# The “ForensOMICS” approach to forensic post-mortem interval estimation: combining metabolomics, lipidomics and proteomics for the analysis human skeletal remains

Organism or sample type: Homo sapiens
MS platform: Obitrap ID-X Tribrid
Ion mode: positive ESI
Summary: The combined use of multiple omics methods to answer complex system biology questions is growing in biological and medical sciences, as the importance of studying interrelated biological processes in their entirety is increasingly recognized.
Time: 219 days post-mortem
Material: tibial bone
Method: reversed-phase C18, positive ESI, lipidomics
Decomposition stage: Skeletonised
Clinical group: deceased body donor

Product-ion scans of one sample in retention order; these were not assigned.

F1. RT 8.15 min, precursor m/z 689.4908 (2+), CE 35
major (> 20 %): 151.0611. minor (≤ 20 %): 173.4639 691.5189.

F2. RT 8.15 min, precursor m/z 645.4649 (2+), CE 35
major (> 20 %): 173.4612 187.0749 225.0905 251.1061 647.4599 647.6187. minor (≤ 20 %): 121.1008 137.1320 227.1062 307.1682.

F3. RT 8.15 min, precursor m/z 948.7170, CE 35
major (> 20 %): 133.0855 173.0396 193.1241 195.2297 198.1329 199.8407 301.0561 314.2595 369.1036 407.2445.

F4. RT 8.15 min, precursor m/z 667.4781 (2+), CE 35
major (> 20 %): 133.0855 147.3572 147.3680 173.4589 177.1118 311.2931 669.4155. minor (≤ 20 %): 147.3479 221.1381 259.1676.

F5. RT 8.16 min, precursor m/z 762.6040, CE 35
major (> 20 %): 184.0730 762.5996. minor (≤ 20 %): 86.0961 89.0593 124.9994 133.0854 165.0905 221.1373 593.5475 709.6125.

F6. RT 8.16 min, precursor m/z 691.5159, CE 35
major (> 20 %): 151.0611. minor (≤ 20 %): 116.0526 152.0579 152.0645 164.0194 577.5194.

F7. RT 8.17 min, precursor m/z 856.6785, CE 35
major (> 20 %): 94.9660 103.9274 133.0854 135.0399 159.9677 219.9393 341.6980 446.8062 709.5934 717.5434.

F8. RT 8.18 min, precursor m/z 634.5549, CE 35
major (> 20 %): 133.0855 634.5559. minor (≤ 20 %): 89.0595 135.0490 144.0222 231.2370 241.2146 481.8763 582.5643 608.3757.

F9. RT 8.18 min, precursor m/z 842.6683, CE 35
major (> 20 %): 268.0547 354.2663 413.3510 459.3506 495.4023 543.4457 626.6442 775.6751 777.0167 797.6437.

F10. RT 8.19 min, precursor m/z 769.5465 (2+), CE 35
major (> 20 %): 133.0855 173.4626 177.1117 221.1378. minor (≤ 20 %): 199.1246 265.1644 341.3410 761.5334 769.5458 960.5916.

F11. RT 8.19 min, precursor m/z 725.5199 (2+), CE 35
major (> 20 %): 133.0855 173.4629 177.1118 221.1378. minor (≤ 20 %): 134.0888 199.1247 236.1489 383.3303 1169.8531 1257.9092.

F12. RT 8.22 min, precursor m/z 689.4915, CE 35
major (> 20 %): 151.0612. minor (≤ 20 %): 89.0593.

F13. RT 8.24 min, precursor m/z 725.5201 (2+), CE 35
major (> 20 %): 133.0855 173.4616 177.1118. minor (≤ 20 %): 175.0959 221.1378 229.6514 341.3415 397.2435 717.0043 725.5196.

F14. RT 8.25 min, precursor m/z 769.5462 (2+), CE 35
major (> 20 %): 133.0855 173.4556 173.4652 177.1117 221.1379 769.5449. minor (≤ 20 %): 199.1242 341.3404 761.5318 1169.8512.

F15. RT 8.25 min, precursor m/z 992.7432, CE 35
major (> 20 %): 99.0636 133.0854 141.9117 203.7909 214.9345 251.0873 394.3004. minor (≤ 20 %): 105.9261.

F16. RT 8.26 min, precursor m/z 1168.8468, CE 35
major (> 20 %): 117.0904 127.0907 133.0854 145.0439 155.2050 177.1116 342.6884 618.4896 627.7230 752.4051.

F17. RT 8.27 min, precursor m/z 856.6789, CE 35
major (> 20 %): 95.0851 106.0199 109.1008 117.0273 130.1014 149.1324 163.1208 180.0244 197.0799 219.0803.

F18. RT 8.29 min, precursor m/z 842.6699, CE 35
major (> 20 %): 89.0598 95.0853 153.1468 156.1732 224.2543 427.4429 445.1622 447.7916 454.9899 797.6468.

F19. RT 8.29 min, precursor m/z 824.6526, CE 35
major (> 20 %): 95.0486 105.8901 165.0902 212.2251 370.1810 475.5067 500.2358.

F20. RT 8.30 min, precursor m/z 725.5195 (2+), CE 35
major (> 20 %): 133.0855 173.4554 173.4649 177.1118 221.1378 341.3402 725.5196. minor (≤ 20 %): 353.2173 429.3726 1212.8774.

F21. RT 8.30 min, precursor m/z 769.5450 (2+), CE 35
major (> 20 %): 133.0855 173.4581 173.4673 177.1116 221.1382 761.5327. minor (≤ 20 %): 199.1248 243.1512 429.3719 769.5417.

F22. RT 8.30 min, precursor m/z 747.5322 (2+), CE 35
major (> 20 %): 133.0856 165.0909 173.4553 173.4648 177.1116 221.1378 282.2784 319.3105 749.0388. minor (≤ 20 %): 184.0726.

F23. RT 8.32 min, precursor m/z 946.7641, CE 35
major (> 20 %): 123.0687 133.0856 190.2292 469.2423 685.8482 712.3329 788.8763 791.5696 807.8284 860.4686.

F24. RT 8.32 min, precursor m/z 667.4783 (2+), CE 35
major (> 20 %): 133.0855 147.3502 147.3594 147.3702 173.4594 265.1094 311.2929 669.5623. minor (≤ 20 %): 177.1116 283.2625.

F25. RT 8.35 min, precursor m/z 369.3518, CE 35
major (> 20 %): 67.0541 86.0982 95.0852 135.1163 147.1165 161.1321 164.9198 175.1481 369.3524.

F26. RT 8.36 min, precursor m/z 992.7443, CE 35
major (> 20 %): 156.0818 181.1155 193.9751 326.2036 368.6870 393.2342 414.2502 414.4692 575.1641 647.5258.

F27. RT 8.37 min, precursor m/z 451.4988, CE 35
major (> 20 %): 451.4982. minor (≤ 20 %): 173.4601.

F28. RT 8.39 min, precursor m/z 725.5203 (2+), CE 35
major (> 20 %): 133.0855 165.0907 173.4563 173.4659 177.1116 367.3360 383.3310 429.3725 447.3830 727.6221.

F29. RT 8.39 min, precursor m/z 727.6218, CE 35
major (> 20 %): 165.0919 429.3757 447.3865 727.6267. minor (≤ 20 %): 89.0600 135.0809 163.1124 177.0912 691.6074 709.6179.

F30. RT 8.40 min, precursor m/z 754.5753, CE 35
major (> 20 %): 165.0907. minor (≤ 20 %): 133.0854 205.1218 227.1272 252.1743 429.3726 472.4160 483.3658 680.5406 754.5768.

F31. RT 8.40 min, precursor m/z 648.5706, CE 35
major (> 20 %): 648.5704. minor (≤ 20 %): 89.0594 102.8921 222.0146 248.2124 284.9737 355.3339 456.8018 462.7316.

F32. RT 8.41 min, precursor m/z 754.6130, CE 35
major (> 20 %): 165.0907. minor (≤ 20 %): 133.0856 137.0954 143.0852 205.1225 252.1745 429.3731 472.4156 549.4877 680.5406.

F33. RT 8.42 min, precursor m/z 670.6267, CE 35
major (> 20 %): 670.6276. minor (≤ 20 %): 89.0593 147.3587 173.4556 173.4649 283.2630.

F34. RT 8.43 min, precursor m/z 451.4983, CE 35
major (> 20 %): 451.4982. minor (≤ 20 %): 66.8850 66.9113 69.0696 366.3284.

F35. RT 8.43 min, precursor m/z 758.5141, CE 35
major (> 20 %): 165.0907 330.1494 758.5121. minor (≤ 20 %): 184.0730 192.1178 283.2623 299.0612 359.0291 429.3725 617.5493.

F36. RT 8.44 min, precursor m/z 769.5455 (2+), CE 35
major (> 20 %): 133.0855 173.4553 173.4648 177.1117. minor (≤ 20 %): 221.1377 385.3676 654.4605 728.7779 1048.6283 1412.3485.

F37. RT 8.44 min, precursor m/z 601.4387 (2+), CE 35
major (> 20 %): 133.0855 134.0889 147.3540 147.3639 173.4610 177.1117. minor (≤ 20 %): 147.3434 210.4562 221.1380 838.2182.

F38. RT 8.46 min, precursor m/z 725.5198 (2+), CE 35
major (> 20 %): 133.0855 173.4603 177.1118 197.0804 221.1378 367.3354. minor (≤ 20 %): 145.1012 1249.4144 1315.8949 1414.8988.

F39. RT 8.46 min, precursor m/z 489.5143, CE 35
major (> 20 %): 489.5136. minor (≤ 20 %): 173.4601 429.3679.

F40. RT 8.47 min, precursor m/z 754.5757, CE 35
major (> 20 %): 165.0907. minor (≤ 20 %): 89.0594 133.0854 227.1279 252.1743 429.3730 472.4159 680.5412 719.5818 754.5793.

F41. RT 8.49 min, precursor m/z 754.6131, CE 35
major (> 20 %): 165.0906. minor (≤ 20 %): 89.0595 189.1118 227.1280 252.1741 429.3729 472.4146 481.3522 549.4863 680.5382.

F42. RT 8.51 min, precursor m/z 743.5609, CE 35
major (> 20 %): 95.0853 107.0852 109.1009 123.1166 183.0649 197.0808 203.0697 221.0806 602.5861 725.6235.

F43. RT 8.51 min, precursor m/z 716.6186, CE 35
major (> 20 %): 369.3547. minor (≤ 20 %): 89.0601 95.0860 109.1017 133.0866 135.1174 147.1176 161.1333 175.1489 503.3105.

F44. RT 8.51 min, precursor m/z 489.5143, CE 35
major (> 20 %): 489.5137. minor (≤ 20 %): 173.4590 429.3690.

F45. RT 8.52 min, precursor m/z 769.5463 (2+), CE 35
major (> 20 %): 133.0855 173.4548 173.4645 177.1118 221.1379 769.5458. minor (≤ 20 %): 199.1247 341.3409 429.3724 761.5339.

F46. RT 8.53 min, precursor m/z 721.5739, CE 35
major (> 20 %): 353.2325 721.5791. minor (≤ 20 %): 116.0531 147.1173 293.2974 469.3676 552.9970 630.4780 676.4838 703.6514.

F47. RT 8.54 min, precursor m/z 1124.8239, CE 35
major (> 20 %): 124.0877 133.0857 219.9215 221.8358 413.7632 424.7272 433.0516 1037.4445.

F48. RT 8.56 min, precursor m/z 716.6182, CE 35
major (> 20 %): 369.3546. minor (≤ 20 %): 89.0601 95.0859 109.1017 133.0865 135.1174 147.1176 161.1333 175.1492 503.3091.

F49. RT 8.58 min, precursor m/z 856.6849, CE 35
major (> 20 %): 127.9790 153.8933 182.9233 197.0803 242.8773 271.7332 295.2859 503.3984 503.7341 623.1481.

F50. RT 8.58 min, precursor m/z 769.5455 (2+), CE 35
major (> 20 %): 133.0855 173.4582 177.1118 221.1378 769.5455. minor (≤ 20 %): 173.4678 199.1250 341.3413 385.3689 761.0311.

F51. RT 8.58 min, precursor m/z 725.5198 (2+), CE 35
major (> 20 %): 133.0855 173.4635 177.1118 280.2631. minor (≤ 20 %): 134.0889 165.0906 221.1378 341.3409 430.3764 718.0051.

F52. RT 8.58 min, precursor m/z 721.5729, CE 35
major (> 20 %): 353.2323 721.5790. minor (≤ 20 %): 88.0219 116.0532 173.9172 183.0126 293.2970 406.1896 676.4836 703.6592.

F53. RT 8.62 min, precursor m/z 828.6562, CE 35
major (> 20 %): 184.0729 309.2782. minor (≤ 20 %): 259.2106 264.2682 309.2227 315.1184 324.9767 433.8046 649.1019 769.7137.

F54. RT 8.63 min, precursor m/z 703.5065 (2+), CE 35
major (> 20 %): 164.0927 705.5492. minor (≤ 20 %): 133.0858 165.0963 173.4599 705.6980.

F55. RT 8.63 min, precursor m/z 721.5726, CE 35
major (> 20 %): 353.2324 721.5783. minor (≤ 20 %): 121.0187 130.0629 231.1935 293.2968 386.7979 387.2436 443.3675 650.4277.

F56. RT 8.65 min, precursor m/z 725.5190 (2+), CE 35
major (> 20 %): 133.0855 165.0906 173.4568 173.4664 177.1117 280.2629 429.3725 447.3835 709.6109 727.6181.

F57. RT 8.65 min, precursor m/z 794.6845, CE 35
major (> 20 %): 133.9595 154.8826 165.0905 217.1846 228.9309 231.8211 295.7600 327.7487 353.1496 794.6915.

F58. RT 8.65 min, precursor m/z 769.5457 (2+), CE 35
major (> 20 %): 133.0855 173.4601 177.1117 221.1381 769.5469. minor (≤ 20 %): 341.3413 353.2174 385.3661 761.5369 1257.8969.

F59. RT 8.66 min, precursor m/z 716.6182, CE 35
major (> 20 %): 369.3546. minor (≤ 20 %): 89.0601 109.1016 133.0866 135.1175 147.1175 161.1333 175.1490 241.2173 503.3097.

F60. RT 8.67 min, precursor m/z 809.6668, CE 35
major (> 20 %): 141.9362 165.0904 165.8451 184.0726 205.0911 264.2685 285.0607 577.5209 581.6384. minor (≤ 20 %): 114.8662.
